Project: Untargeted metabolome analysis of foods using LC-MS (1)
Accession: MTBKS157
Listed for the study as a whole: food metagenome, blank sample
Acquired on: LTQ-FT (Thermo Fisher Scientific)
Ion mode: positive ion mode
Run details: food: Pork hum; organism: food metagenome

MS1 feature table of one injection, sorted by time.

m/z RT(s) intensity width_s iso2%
674.480 3941 5.5e4 24 -
839.154 3941 5.3e4 24 -
797.439 3941 5.2e4 19 -
962.238 3943 1.1e5 26 -
964.822 3943 1.0e5 28 -
959.668 3943 9.2e4 28 -
846.071 3943 5.4e4 24 -
951.843 3943 5.1e4 23 -
944.602 3945 7.2e4 26 -
927.499 3957 8.0e4 14 -
957.509 3959 1.1e5 15 16
911.503 3960 1.4e5 17 16
853.459 3977 8.5e4 17 18
536.334 3994 9.1e4 22 4
899.499 4007 1.8e5 17 12
1027.548 4020 1.7e5 20 18
536.335 4037 1.1e5 42 -
599.395 4050 1.1e5 7 -
1026.580 4056 5.5e4 27 -
767.430 4059 9.9e4 19 13
843.093 4059 7.9e4 27 -
182.710 4059 7.7e4 23 -
423.363 4059 7.3e4 21 -
913.583 4059 6.5e4 23 20
750.202 4059 5.8e4 27 -
935.501 4059 5.3e4 30 -
1124.107 4059 5.1e4 25 -
441.373 4061 1.4e5 23 -
562.950 4061 8.0e4 23 -
964.822 4061 7.5e4 25 -
962.239 4061 7.1e4 16 -
614.739 4061 7.1e4 25 -
767.401 4061 6.1e4 18 -
967.419 4061 5.9e4 25 -
517.714 4061 5.9e4 25 -
459.384 4061 5.9e4 14 -
673.217 4061 5.6e4 21 -
1059.580 4062 1.9e5 17 21
617.397 4062 9.4e4 14 -
763.466 4062 8.2e4 23 -
959.669 4062 6.5e4 23 -
612.643 4062 6.0e4 27 -
932.493 4064 9.5e4 27 -
563.834 4064 9.0e4 14 -
747.083 4064 6.5e4 21 -
674.480 4064 6.2e4 14 -
1127.634 4064 6.1e4 21 -
560.317 4064 6.1e4 23 -
748.639 4064 6.0e4 21 -
561.192 4064 5.8e4 23 -
1120.602 4064 5.7e4 25 -
500.411 4064 5.1e4 21 -
562.070 4066 5.3e4 23 -
615.390 4079 7.6e4 19 -
779.459 4081 1.4e5 19 -
633.401 4081 9.4e4 21 -
983.523 4096 2.0e5 14 17
583.758 4106 1.6e5 13 -
941.551 4108 1.6e5 16 15
795.456 4108 6.6e4 18 -
963.498 4108 5.8e4 15 18
994.427 4110 8.3e4 9 -
1040.434 4112 8.0e4 8 21
540.246 4112 5.3e4 9 -
797.497 4123 1.8e5 17 8
779.461 4123 8.9e4 15 8
819.453 4127 6.5e4 19 10
867.475 4134 5.7e4 16 17
536.335 4136 1.2e5 22 -
1040.051 4173 6.4e4 18 -
761.448 4177 1.5e5 21 9
1039.549 4177 1.4e5 20 -
1054.556 4179 1.8e5 15 -
907.506 4179 1.2e5 19 17
743.437 4179 7.5e4 23 11
923.502 4183 6.7e4 14 15
1055.543 4190 5.9e4 22 19
1072.548 4209 1.3e5 17 -
1096.522 4209 5.5e4 19 -
1069.443 4211 1.2e5 22 -
924.507 4211 8.6e4 18 7
767.406 4213 6.8e4 22 23
300.290 4214 2.0e5 13 -
300.288 4214 5.2e4 20 -
923.503 4216 1.6e5 18 -
617.406 4216 5.8e4 20 8
1066.746 4216 5.1e4 18 34
635.417 4218 6.8e4 20 8
770.469 4220 5.0e4 20 -
985.540 4227 1.2e5 16 20
779.459 4245 1.2e5 16 11
735.470 4245 5.1e4 16 9
633.401 4247 1.8e5 18 9
603.427 4247 5.7e4 22 -
439.357 4247 5.0e4 18 -
615.390 4249 1.3e5 18 8
583.758 4251 1.2e5 17 -
795.422 4298 6.9e4 21 11
536.335 4302 1.1e5 23 5
465.343 4313 6.3e4 21 -
894.495 4325 1.1e5 20 -
567.405 4325 6.1e4 22 -
387.180 4326 1.1e5 9 -
761.449 4328 1.9e5 22 12
743.438 4328 1.2e5 22 13
907.507 4328 9.2e4 18 17
731.475 4328 6.3e4 18 11
893.492 4331 1.9e5 20 -
790.382 4331 1.6e5 16 13
404.207 4331 1.0e5 23 -
583.757 4335 1.7e5 18 -
387.180 4335 1.3e5 13 4
372.311 4339 1.3e5 24 -
331.248 4372 5.4e4 23 -
987.515 4380 1.2e5 18 -
507.170 4384 5.5e4 9 -
612.644 4388 8.9e4 26 -
750.201 4388 8.7e4 26 -
562.950 4388 8.4e4 25 -
964.821 4388 8.2e4 25 -
517.715 4388 7.4e4 26 -
962.240 4388 7.4e4 26 -
562.070 4388 6.9e4 25 -
747.085 4388 6.7e4 28 -
959.672 4388 6.6e4 26 -
561.193 4388 6.4e4 25 -
519.210 4388 6.3e4 26 -
560.319 4388 6.0e4 25 -
677.019 4388 5.9e4 25 -
1127.631 4388 5.5e4 23 -
843.093 4390 1.0e5 25 -
614.738 4390 8.9e4 28 -
505.153 4390 8.3e4 18 -
1120.605 4390 7.8e4 23 -
1124.107 4390 7.0e4 25 -
748.639 4390 6.6e4 24 -
516.971 4390 6.2e4 26 -
1122.353 4390 5.6e4 26 -
610.564 4390 5.5e4 25 -
481.132 4390 5.3e4 25 -
776.216 4391 8.0e4 12 -
650.176 4391 5.3e4 16 -
967.416 4393 7.3e4 28 -
253.079 4393 5.6e4 12 -
971.521 4448 1.5e5 17 17
398.326 4459 1.2e5 28 3
500.277 4469 5.9e4 17 -
424.342 4561 1.9e5 25 4
315.253 4577 6.9e4 18 -
617.404 4586 9.6e4 18 -
635.414 4588 1.8e5 18 8
985.536 4614 6.2e4 20 16
452.277 4645 6.4e4 19 -
667.445 4682 1.7e5 20 8
629.498 4682 8.6e4 15 11
337.235 4682 6.1e4 20 -
297.242 4684 6.2e4 14 -
825.463 4714 8.4e4 20 16
295.227 4725 5.1e4 15 -
629.498 4730 5.3e4 15 8
315.253 4732 1.7e5 20 -
609.472 4732 7.1e4 19 11
295.227 4732 6.4e4 15 -
330.264 4732 6.1e4 17 -
502.282 4746 5.2e4 18 -
1003.579 4746 5.2e4 18 21
979.579 4751 7.9e4 16 15
955.579 4756 6.7e4 19 15
295.227 4772 6.2e4 22 -
542.324 4794 6.2e4 30 -
439.389 4808 1.6e5 36 -
502.265 4819 5.8e4 17 -
503.285 4819 5.8e4 20 -
979.580 4833 1.4e5 15 16
1132.677 4854 5.5e4 16 21
317.268 4884 7.0e4 20 -
452.373 4894 2.0e5 26 4
353.268 4908 5.7e4 21 -
317.268 4917 5.8e4 20 -
353.268 4935 1.3e5 20 3
1055.610 4957 5.6e4 17 22
504.308 4976 8.6e4 22 3
299.258 4996 6.8e4 21 -
686.441 4996 6.4e4 10 8
634.533 4998 8.5e4 15 -
494.324 5012 1.3e5 44 -
454.292 5014 1.5e5 23 2
353.268 5015 8.2e4 19 -
504.308 5015 5.8e4 22 -
277.216 5018 9.9e4 22 -
424.282 5020 5.6e4 25 -
553.425 5021 1.0e5 17 8
462.297 5058 1.5e5 25 2
544.339 5104 1.8e5 37 4
528.308 5104 1.4e5 21 3
907.578 5139 1.4e5 23 12
568.340 5146 5.7e4 36 -
546.282 5170 1.2e5 35 5
520.328 5172 5.2e4 44 -
1039.674 5174 7.3e4 30 20
504.308 5212 1.4e5 22 3
530.324 5218 1.8e5 27 -
522.282 5225 2.0e5 43 -
480.405 5225 1.3e5 28 -
835.681 5251 1.6e5 20 18
959.611 5298 1.4e5 23 15
1009.627 5308 7.6e4 22 19
279.230 5308 5.0e4 22 -
999.643 5310 1.3e5 28 20
279.232 5311 1.5e5 20 -
1049.660 5319 1.2e5 25 22
1041.681 5333 1.3e5 47 6
633.399 5333 1.0e5 64 -
1039.618 5336 5.6e4 43 21
513.463 5352 6.1e4 24 -
520.328 5363 1.0e5 17 -
1050.575 5386 5.9e4 21 20
295.226 5405 6.6e4 15 -
957.632 5408 5.5e4 45 16
295.227 5413 1.2e5 8 -
732.519 5418 1.2e5 21 9
440.305 5418 9.9e4 22 -
438.277 5419 7.4e4 10 -
295.227 5483 9.4e4 22 2
570.355 5485 1.1e5 61 -
879.620 5530 1.2e5 40 -
297.242 5610 9.6e4 11 -
1390.928 5620 8.5e4 41 32
466.321 5620 6.1e4 18 -
297.242 5622 1.8e5 12 -
593.478 5624 5.1e4 18 -
464.305 5629 1.1e5 19 -
629.477 5682 5.6e4 76 -
705.491 5687 6.6e4 76 -
353.268 5722 5.6e4 29 -
931.652 5774 6.6e4 60 -
467.332 5779 1.0e5 69 -
790.523 5802 7.4e4 127 -
464.313 5819 6.7e4 92 -
520.269 5862 7.0e4 22 -
340.284 5907 1.1e5 28 -
647.488 6008 7.0e4 48 10
714.552 6012 1.9e5 27 8
721.466 6012 8.0e4 37 -
712.537 6016 7.9e4 59 -
790.524 6017 7.2e4 81 -
796.569 6017 6.9e4 35 14
649.559 6025 1.2e5 13 8
1045.794 6025 7.1e4 11 24
961.845 6025 6.9e4 13 29
703.476 6034 6.4e4 59 -
627.462 6066 8.6e4 23 -
694.526 6068 1.1e5 21 -
685.466 6070 7.6e4 44 5
710.521 6070 7.4e4 18 -
696.505 6072 1.1e5 32 -
280.263 6075 1.6e5 15 -
592.549 6075 5.5e4 19 -
398.326 6083 9.5e4 22 -
357.300 6083 5.5e4 22 -
453.319 6090 5.7e4 12 -
937.863 6092 2.0e5 14 21
666.604 6092 1.3e5 21 8
643.588 6092 1.2e5 23 9
1250.150 6092 6.1e4 14 55
951.843 6094 5.9e4 17 14
541.367 6108 9.3e4 15 -
937.863 6115 7.6e4 10 -
705.492 6115 5.6e4 57 -
300.290 6122 1.0e5 16 -
937.845 6126 5.6e4 17 19
625.559 6126 5.4e4 21 -
647.489 6133 8.2e4 49 -
700.537 6133 6.2e4 66 -
255.232 6136 6.8e4 12 -
667.608 6136 5.1e4 23 -
702.552 6138 1.6e5 34 8
643.588 6138 1.2e5 23 -
653.572 6139 6.3e4 22 -
707.508 6139 5.6e4 36 -
843.093 6139 5.2e4 52 -
401.283 6141 2.0e5 15 5
944.757 6141 9.4e4 12 18
951.843 6141 5.7e4 20 31
887.768 6143 6.9e4 12 15
267.268 6143 5.1e4 15 -
1250.151 6144 8.2e4 18 -
666.604 6148 1.5e5 23 -
963.861 6149 2.0e5 15 24
651.575 6149 1.7e5 17 -
756.563 6149 5.5e4 110 -
630.481 6154 6.4e4 47 -
1036.694 6156 6.4e4 15 18
779.562 6156 5.9e4 32 -
326.305 6158 5.2e4 7 -
629.478 6160 1.5e5 52 -
563.266 6161 1.9e5 14 7
778.558 6165 1.3e5 31 -
710.558 6165 8.9e4 31 9
698.521 6166 1.3e5 27 5
326.305 6166 1.1e5 13 -
529.389 6166 9.0e4 27 -
703.456 6166 6.5e4 37 -
703.476 6168 6.2e4 38 -
631.494 6170 5.5e4 22 9
625.559 6171 8.6e4 13 9
698.558 6171 8.6e4 34 8
689.498 6171 7.9e4 22 -
937.846 6173 1.1e5 12 20
770.579 6178 9.0e4 62 -
1049.827 6199 7.6e4 14 26
518.406 6199 5.4e4 19 -
1024.896 6199 5.2e4 10 29
645.473 6202 5.1e4 94 -
680.510 6206 1.5e5 29 -
776.543 6208 8.8e4 28 -
708.542 6209 1.3e5 26 -
678.531 6222 1.3e5 27 10
611.468 6222 1.0e5 27 8
752.568 6247 1.0e5 53 -
1062.717 6251 6.9e4 17 18
1018.692 6257 9.8e4 16 17
688.537 6257 9.7e4 40 -
674.522 6259 6.5e4 44 -
679.477 6259 5.5e4 44 -
988.680 6262 7.0e4 16 16
979.620 6262 5.7e4 16 21
974.664 6264 1.5e5 16 15
930.638 6267 2.0e5 16 15
935.594 6267 7.0e4 16 16
944.654 6269 9.7e4 16 15
900.628 6271 1.2e5 15 14
891.568 6271 1.1e5 14 12
714.553 6273 6.9e4 51 -
842.585 6276 2.0e5 15 9
847.541 6276 9.5e4 15 10
856.601 6278 1.5e5 17 11
798.559 6278 1.5e5 18 -
803.514 6278 7.9e4 15 10
680.511 6279 8.3e4 29 -
812.574 6281 1.5e5 15 11
768.548 6283 1.3e5 18 12
759.488 6283 6.6e4 16 12
685.466 6283 5.0e4 32 -
754.532 6284 9.9e4 18 9
724.522 6286 8.1e4 16 12
523.361 6286 6.2e4 16 -
700.537 6288 6.4e4 47 8
643.589 6289 5.2e4 19 -
666.605 6291 6.9e4 21 11
705.493 6291 5.0e4 51 -
937.864 6292 1.1e5 16 19
978.696 6292 8.0e4 16 21
881.819 6294 6.8e4 12 17
705.472 6295 8.8e4 19 -
549.377 6297 8.0e4 12 -
544.421 6297 6.3e4 18 -
890.643 6298 1.6e5 8 -
934.670 6298 1.4e5 9 16
754.584 6298 6.2e4 31 -
631.494 6298 5.9e4 21 -
438.217 6306 8.3e4 7 -
535.838 6306 7.9e4 7 -
227.983 6307 5.6e4 5 -
